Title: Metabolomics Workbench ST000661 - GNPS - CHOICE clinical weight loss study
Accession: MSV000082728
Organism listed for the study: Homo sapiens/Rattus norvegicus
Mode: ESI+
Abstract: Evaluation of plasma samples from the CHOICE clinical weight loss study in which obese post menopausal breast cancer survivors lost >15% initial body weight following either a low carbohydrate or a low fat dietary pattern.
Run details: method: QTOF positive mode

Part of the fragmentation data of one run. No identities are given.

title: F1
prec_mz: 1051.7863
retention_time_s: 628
mz: [116.970,195.038,601.526,603.535,623.504,625.517,905.755,1051.781]
rel: [6,100,5,3,6,7,57,91]

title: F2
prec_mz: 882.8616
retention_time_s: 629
mz: [262.254,264.270,378.375,561.487,561.522,563.502,565.518,575.503,577.520,589.520,591.533,598.596,599.503,600.506,600.607,603.533,612.610,625.512,626.626,864.750,865.759,882.862]
rel: [12,5,2,3,2,15,13,13,7,14,3,3,2,2,4,11,2,2,8,2,3,100]

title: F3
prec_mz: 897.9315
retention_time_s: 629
mz: [263.237,264.272,265.256,339.292,575.504,576.508,589.518,591.534,598.494,599.505,600.508,601.519,602.520,603.535,613.608,615.495,615.533,615.630,617.550,871.782,879.744,880.748]
rel: [6,10,5,5,18,8,51,43,5,50,100,50,6,30,4,6,21,6,6,4,6,40]

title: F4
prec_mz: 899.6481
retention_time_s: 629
mz: [263.237,551.502,552.507,577.517,578.522,599.504,600.507,601.519,602.523,603.536,604.548,625.516,626.521,881.748,882.762]
rel: [3,8,12,7,9,37,63,67,100,9,4,5,10,4,44]

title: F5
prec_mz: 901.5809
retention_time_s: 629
mz: [263.238,265.254,339.291,551.504,552.508,577.519,578.522,599.504,600.508,601.520,602.523,603.535,604.538,605.549,606.554,627.536,628.539,866.768,883.774,884.778,898.938]
rel: [5,4,4,9,9,8,10,34,41,96,100,95,96,5,7,16,22,6,11,49,5]

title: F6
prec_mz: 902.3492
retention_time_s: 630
mz: [263.238,551.503,552.507,577.518,578.523,599.503,600.508,601.520,602.523,603.534,604.538,605.549,606.555,627.535,628.539,866.766,884.778]
rel: [3,5,8,5,9,17,36,51,100,49,96,4,6,9,21,5,36]

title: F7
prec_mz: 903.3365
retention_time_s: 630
mz: [551.504,552.507,553.508,577.517,578.522,579.527,599.502,600.506,601.514,602.523,603.528,604.538,605.541,606.549,607.557,627.534,628.537,629.540,867.774,885.782,899.956]
rel: [3,8,6,4,7,6,8,27,49,73,100,70,77,5,5,4,17,18,6,43,3]

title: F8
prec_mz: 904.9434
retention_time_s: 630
mz: [553.511,554.515,575.504,579.524,580.532,600.510,601.514,602.516,603.526,604.530,605.537,606.544,607.549,613.485,629.539,630.547,631.549,853.729,869.722,869.772,886.779,887.787]
rel: [6,6,6,6,5,5,18,52,69,100,96,63,42,5,10,14,12,5,7,5,6,50]

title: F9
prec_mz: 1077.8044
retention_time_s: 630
mz: [116.969,195.037,367.313,627.532,629.542,653.565,655.591,1077.796]
rel: [7,86,4,11,9,5,3,100]

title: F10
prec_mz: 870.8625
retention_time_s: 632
mz: [239.238,247.243,264.270,265.255,313.274,392.390,549.488,551.500,573.489,575.673,577.517,578.535,578.896,579.527,605.549,614.624,870.863]
rel: [2,1,23,2,1,2,4,10,1,1,12,3,1,1,3,22,100]

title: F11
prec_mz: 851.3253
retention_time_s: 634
mz: [549.489,551.504,577.519,578.524,605.550]
rel: [6,47,100,6,4]

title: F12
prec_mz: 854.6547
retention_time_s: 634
mz: [239.244,265.255,549.486,550.488,551.501,552.510,553.510,554.510,554.545,555.520,577.520,578.522,579.527,580.528,581.528,581.555,584.647,606.544,607.556,608.571,837.776,854.667]
rel: [5,6,4,4,40,23,43,40,4,20,50,47,83,100,52,7,4,5,3,10,6,7]

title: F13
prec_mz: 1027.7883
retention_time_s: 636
mz: [116.968,195.037,957.788]
rel: [11,100,39]

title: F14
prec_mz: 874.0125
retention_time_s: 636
mz: [552.504,573.488,574.491,575.502,576.505,577.518,578.520,591.523,599.502,600.505,601.519,602.525,603.538,617.505,856.748]
rel: [4,8,16,51,100,6,4,4,27,66,11,18,3,3,35]

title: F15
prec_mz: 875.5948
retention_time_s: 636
mz: [265.253,573.483,575.504,576.507,577.518,578.522,579.531,600.499,601.519,602.521,603.531,604.539,605.551,840.747,858.754,875.590]
rel: [5,4,68,86,100,66,10,11,45,74,37,14,4,5,23,5]

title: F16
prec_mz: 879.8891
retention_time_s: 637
mz: [575.504,576.506,577.513,578.520,579.526,580.530,581.541,582.544,603.534,604.538,605.542,606.545,862.785,877.019]
rel: [4,20,45,80,100,86,28,22,8,42,86,72,7,3]

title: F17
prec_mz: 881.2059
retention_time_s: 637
mz: [576.509,577.512,578.516,579.523,580.530,581.534,582.543,583.545,604.537,605.541,606.541,607.546,863.782,878.001]
rel: [11,29,60,89,97,71,30,14,21,54,100,53,5,4]

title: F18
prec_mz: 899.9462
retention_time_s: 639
mz: [576.504,577.514,578.523,579.524,599.504,600.507,601.520,602.522,603.535,604.536,605.537,882.762]
rel: [3,8,11,6,28,66,49,100,5,10,9,44]

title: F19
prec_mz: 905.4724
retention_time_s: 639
mz: [263.237,265.253,575.503,577.514,601.517,602.523,603.530,604.539,605.544,606.554,607.557,629.547,631.559,887.797,902.810]
rel: [3,4,4,4,23,41,78,75,100,42,44,5,4,12,8]

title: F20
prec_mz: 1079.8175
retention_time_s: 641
mz: [116.969,195.037,1079.822]
rel: [7,100,75]

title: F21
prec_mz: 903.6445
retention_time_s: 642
mz: [265.254,575.502,576.507,601.519,602.523,603.534,604.537,605.550,606.553,629.548,630.553,886.793,900.951]
rel: [3,3,3,39,61,85,100,38,53,4,8,16,4]

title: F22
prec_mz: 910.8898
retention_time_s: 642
mz: [262.255,264.270,313.254,315.271,561.524,563.541,589.557,601.526,611.541,613.556,625.516,626.623,627.525,628.635,637.551,651.534,653.548,822.638,892.713,893.794,907.772,910.891]
rel: [9,11,5,4,64,77,27,3,45,40,9,10,3,12,7,34,4,4,4,82,20,100]

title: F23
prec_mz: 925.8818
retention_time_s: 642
mz: [265.251,339.291,575.502,576.508,577.518,578.520,589.520,600.507,601.517,602.524,603.533,604.537,615.534,617.548,619.565,625.514,626.522,627.531,628.540,629.552,652.539,908.780]
rel: [9,10,14,18,19,32,15,10,79,27,100,56,19,90,61,22,43,21,42,16,24,70]

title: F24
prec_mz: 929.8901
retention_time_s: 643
mz: [578.522,579.534,580.537,599.503,600.507,601.518,602.521,603.534,604.537,605.549,606.553,627.534,628.538,629.549,630.553,631.566,632.568,655.565,656.569,894.798,912.808,926.882]
rel: [14,29,45,31,53,25,44,20,35,24,43,39,75,48,82,61,100,24,54,16,95,10]

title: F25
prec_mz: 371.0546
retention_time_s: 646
mz: [73.052,116.968,195.036,250.963,265.019,267.001,268.955,281.052,285.011,310.986,328.995,329.008,355.063,355.080,371.058]
rel: [10,63,88,25,15,38,8,27,8,13,13,3,12,29,100]

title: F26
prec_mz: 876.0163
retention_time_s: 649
mz: [575.505,576.508,577.520,578.523,601.521,602.525,603.536,604.538,858.762]
rel: [48,93,44,84,45,100,4,9,18]

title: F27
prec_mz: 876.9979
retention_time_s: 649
mz: [575.505,576.508,577.520,578.524,579.532,602.522,603.536,859.775]
rel: [14,7,100,7,14,7,68,4]

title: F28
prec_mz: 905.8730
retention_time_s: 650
mz: [263.238,265.254,266.257,341.307,575.504,576.508,577.519,578.523,603.534,604.538,605.549,606.553,607.568,608.568,631.567,632.571,888.811,902.965]
rel: [3,6,3,3,13,21,9,15,74,100,90,80,32,38,17,32,16,7]

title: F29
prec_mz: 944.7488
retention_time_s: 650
mz: [263.238,265.253,293.283,491.371,575.503,577.517,599.505,601.518,603.533,605.548,613.481,629.548,631.563,633.580,645.580,646.591,647.594,657.581,893.725,913.818,927.829,944.751]
rel: [3,4,3,5,7,3,10,23,24,12,6,20,34,24,4,3,4,9,5,4,3,100]

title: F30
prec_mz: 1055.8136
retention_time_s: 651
mz: [116.969,195.036,575.494,799.597,995.809,1055.815]
rel: [4,72,3,2,3,100]

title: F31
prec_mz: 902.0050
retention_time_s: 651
mz: [599.503,600.507,601.519,602.523,603.534,604.538,884.778]
rel: [4,9,54,100,34,61,22]

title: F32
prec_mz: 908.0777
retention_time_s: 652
mz: [576.508,577.513,578.518,579.527,603.535,604.539,605.543,606.549,607.558,608.563,609.573,610.576,632.570,633.572,634.579,890.815,904.962]
rel: [6,13,13,4,10,45,88,100,78,75,28,21,6,14,15,6,4]

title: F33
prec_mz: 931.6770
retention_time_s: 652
mz: [263.238,576.506,601.520,602.523,603.535,604.538,605.550,606.554,629.551,630.555,631.566,632.570,633.583,634.585,657.581,658.585,896.816,914.826,928.892]
rel: [4,4,52,75,27,39,8,12,20,36,65,100,53,86,3,6,4,24,5]

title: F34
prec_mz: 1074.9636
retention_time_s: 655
mz: [519.440,521.457,523.470,545.460,547.471,549.486,551.503,573.490,575.506,577.519,599.506,601.520,603.539,685.613,773.662,775.686,777.702,801.698,829.726,857.761,1057.931,1074.965]
rel: [4,9,15,4,9,9,6,8,10,7,7,7,5,11,5,6,4,32,13,4,7,100]

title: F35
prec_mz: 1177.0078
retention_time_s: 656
mz: [547.469,549.488,573.487,575.504,577.520,597.488,599.502,601.521,603.539,623.505,625.516,827.712,829.726,853.727,855.745,877.729,879.744,881.759,903.744,905.761,1159.978,1177.011]
rel: [2,2,5,10,5,6,12,8,2,2,1,3,2,1,16,15,22,2,7,1,7,100]

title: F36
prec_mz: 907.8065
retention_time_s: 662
mz: [577.519,578.523,580.537,605.550,606.554,607.566,608.568,633.582,634.585,890.823,904.966]
rel: [23,37,4,75,100,51,73,21,44,4,5]

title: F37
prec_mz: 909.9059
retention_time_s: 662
mz: [577.518,578.523,579.526,580.530,605.550,606.553,607.558,608.562,609.572,610.575,633.582,634.585,635.587,636.592]
rel: [4,15,20,15,15,54,97,100,50,37,4,14,22,19]

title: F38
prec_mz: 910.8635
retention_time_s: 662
mz: [578.527,579.526,580.533,581.541,605.550,606.552,607.554,608.562,609.567,610.574,611.576,613.489,628.534,634.585,635.588,636.590,637.595,822.627,892.706,893.724,907.938,910.859]
rel: [2,5,6,3,2,8,27,33,29,14,8,2,1,1,4,8,6,2,3,2,1,100]

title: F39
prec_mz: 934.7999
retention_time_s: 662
mz: [575.503,576.507,577.511,578.523,579.526,603.535,604.539,605.543,606.554,607.557,631.565,632.570,633.576,634.586,635.589,636.600,637.604,659.599,660.601,661.605,917.842,931.895]
rel: [5,14,13,5,4,19,57,61,25,23,11,38,66,87,100,22,23,4,16,21,9,5]

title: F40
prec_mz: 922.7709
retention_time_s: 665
mz: [575.502,577.517,578.524,579.529,592.538,593.542,601.518,605.554,606.553,607.555,615.500,619.562,620.571,621.576,622.586,623.588,625.522,634.586,635.589,648.598,649.605,905.760]
rel: [13,59,40,38,15,17,28,15,61,70,15,19,65,96,88,100,15,18,21,53,60,15]

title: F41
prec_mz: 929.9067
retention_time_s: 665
mz: [580.540,599.507,600.510,601.521,602.524,603.532,604.540,606.552,613.483,614.490,627.537,628.535,629.553,630.555,631.568,632.569,656.565,876.707,878.734,894.723,911.735,912.809]
rel: [4,7,14,33,64,13,25,8,5,9,6,14,49,100,33,71,6,4,11,14,8,41]

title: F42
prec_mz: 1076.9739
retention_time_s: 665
mz: [521.458,523.473,547.472,549.488,551.503,575.505,577.519,599.507,601.521,603.535,605.552,629.550,685.615,687.629,775.679,777.696,803.712,831.743,882.755,967.874,1059.954,1076.979]
rel: [6,25,14,20,19,16,10,2,21,5,3,2,21,22,5,3,25,9,2,2,6,100]

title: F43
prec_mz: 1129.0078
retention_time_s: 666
mz: [547.472,549.488,551.504,573.489,575.504,577.519,599.503,601.520,603.536,827.711,829.729,831.744,855.745,857.760,883.775,1111.987,1125.423,1129.011]
rel: [3,11,6,13,54,20,5,29,10,2,33,25,60,11,5,14,2,100]

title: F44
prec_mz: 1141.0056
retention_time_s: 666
mz: [549.485,573.485,575.504,577.520,585.491,587.504,589.518,599.505,601.520,603.537,827.717,829.730,831.743,841.724,843.743,853.733,855.747,867.746,869.756,881.767,1123.981,1141.011]
rel: [3,4,22,11,6,7,6,6,16,8,3,9,10,13,6,8,18,31,3,5,3,100]

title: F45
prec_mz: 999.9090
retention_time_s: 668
mz: [601.519,602.521,603.529,604.533,615.537,671.604,677.637,699.622,700.631,701.532,702.645,711.615,781.603,911.621,964.851,981.745,982.897,989.851,999.901]
rel: [3,6,1,1,2,1,1,2,5,1,5,1,2,1,1,3,4,36,100]

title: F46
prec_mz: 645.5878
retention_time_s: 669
mz: [67.056,81.073,109.120,121.104,363.263,627.472,645.581]
rel: [1,1,1,1,1,1,100]

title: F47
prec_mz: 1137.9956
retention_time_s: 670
mz: [195.037,575.504,577.517,599.502,600.513,601.518,603.536,853.729,855.742,857.760,877.724,880.699,881.760,883.766,1120.964,1133.962,1137.994]
rel: [1,5,8,3,1,16,10,5,28,10,3,1,16,1,1,20,100]

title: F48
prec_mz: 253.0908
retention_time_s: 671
mz: [59.065,114.953,116.970,134.981,152.990,195.037,253.090]
rel: [45,4,87,7,4,100,8]

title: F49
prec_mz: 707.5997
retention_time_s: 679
mz: [151.075,165.091,165.104,189.092,191.110,203.103,205.123,259.166,407.308,408.321,409.349,410.338,427.311,427.358,427.388,429.372,445.373,555.520,602.520,689.585,690.587,707.602]
rel: [2,14,3,1,2,4,2,2,3,7,2,3,1,10,2,2,3,2,5,2,2,100]

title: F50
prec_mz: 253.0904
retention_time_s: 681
mz: [59.065,88.939,114.954,116.970,134.980,152.989,195.037,253.091]
rel: [44,4,4,80,6,3,100,6]

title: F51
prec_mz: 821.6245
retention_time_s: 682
mz: [519.434,520.440,521.456,522.458,523.474,524.476,539.369,541.391,547.470,548.474,549.488,550.492,565.387,575.505,576.507,577.523,578.523,603.532,604.540,786.717,804.721,821.627]
rel: [1,1,2,7,7,11,1,1,8,14,1,3,1,6,14,1,2,2,4,1,2,100]

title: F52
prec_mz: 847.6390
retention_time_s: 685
mz: [263.238,547.473,548.476,549.487,550.491,565.392,573.488,574.490,575.505,576.508,601.520,602.521,604.539,662.618,812.723,830.731,847.640]
rel: [3,32,55,51,80,3,20,51,25,52,24,58,3,4,3,15,100]

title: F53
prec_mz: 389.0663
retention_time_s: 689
mz: [116.970,134.980,195.037,371.055,389.066]
rel: [33,5,100,17,6]

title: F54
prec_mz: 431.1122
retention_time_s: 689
mz: [116.970,134.979,195.037,237.084,431.111]
rel: [20,5,73,100,6]

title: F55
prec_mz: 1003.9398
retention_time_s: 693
mz: [59.065,265.253,575.503,577.516,592.537,603.533,604.532,631.562,687.627,689.641,691.660,702.640,703.657,704.661,705.661,706.680,715.658,716.659,717.669,971.891,988.934,1003.933]
rel: [3,2,6,4,2,21,1,1,9,27,10,1,2,5,1,1,10,2,2,2,2,100]

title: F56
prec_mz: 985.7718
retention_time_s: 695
mz: [575.504,599.504,600.513,601.517,602.520,603.524,685.604,685.620,686.609,686.638,687.632,688.633,839.632,840.623,903.737,925.676,967.739,967.771,967.829,968.728,968.857,968.894]
rel: [12,31,56,16,32,11,10,20,27,10,57,76,27,13,100,10,16,10,8,16,20,24]

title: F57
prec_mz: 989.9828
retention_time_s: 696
mz: [263.238,575.506,576.509,603.536,604.540,687.630,688.634,689.647,690.649,691.662,692.665,715.662,716.665,718.680,972.906,986.783]
rel: [3,35,49,51,76,18,42,47,100,37,78,25,65,6,8,8]

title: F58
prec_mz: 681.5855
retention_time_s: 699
mz: [149.096,153.129,165.091,243.132,383.323,384.316,384.333,407.328,408.312,408.332,427.369,576.505,591.366,621.327,664.453,664.491,681.582]
rel: [3,1,22,1,11,5,4,6,10,7,10,21,10,14,4,5,100]

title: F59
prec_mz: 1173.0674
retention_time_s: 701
mz: [575.506,577.518,579.535,589.523,591.538,599.505,601.524,603.540,605.552,615.535,617.550,619.567,769.708,857.751,871.779,873.793,875.816,899.805,916.830,1049.965,1156.054,1173.074]
rel: [3,4,2,2,3,3,3,5,8,9,5,3,8,2,9,5,1,14,1,1,4,100]

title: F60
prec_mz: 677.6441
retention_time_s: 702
mz: [109.106,579.529,677.644]
rel: [1,11,100]

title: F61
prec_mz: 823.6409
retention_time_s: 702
mz: [521.462,522.452,523.472,524.475,525.480,541.383,541.411,543.399,547.473,549.485,550.493,551.504,552.509,567.407,575.495,577.521,578.525,606.556,821.044,821.085,821.148,823.651]
rel: [1,1,5,7,1,1,1,1,1,7,12,2,2,1,1,4,9,1,1,1,1,100]

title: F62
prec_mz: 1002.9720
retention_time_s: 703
mz: [575.505,589.520,603.536,617.551,701.645,703.660,705.676,715.659,729.677,985.916]
rel: [8,5,67,3,21,100,29,4,10,4]

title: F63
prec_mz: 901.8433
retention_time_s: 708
mz: [599.502,600.508,601.519,602.523,603.534,604.538,866.765,884.779,898.941]
rel: [6,9,56,100,36,62,3,27,4]
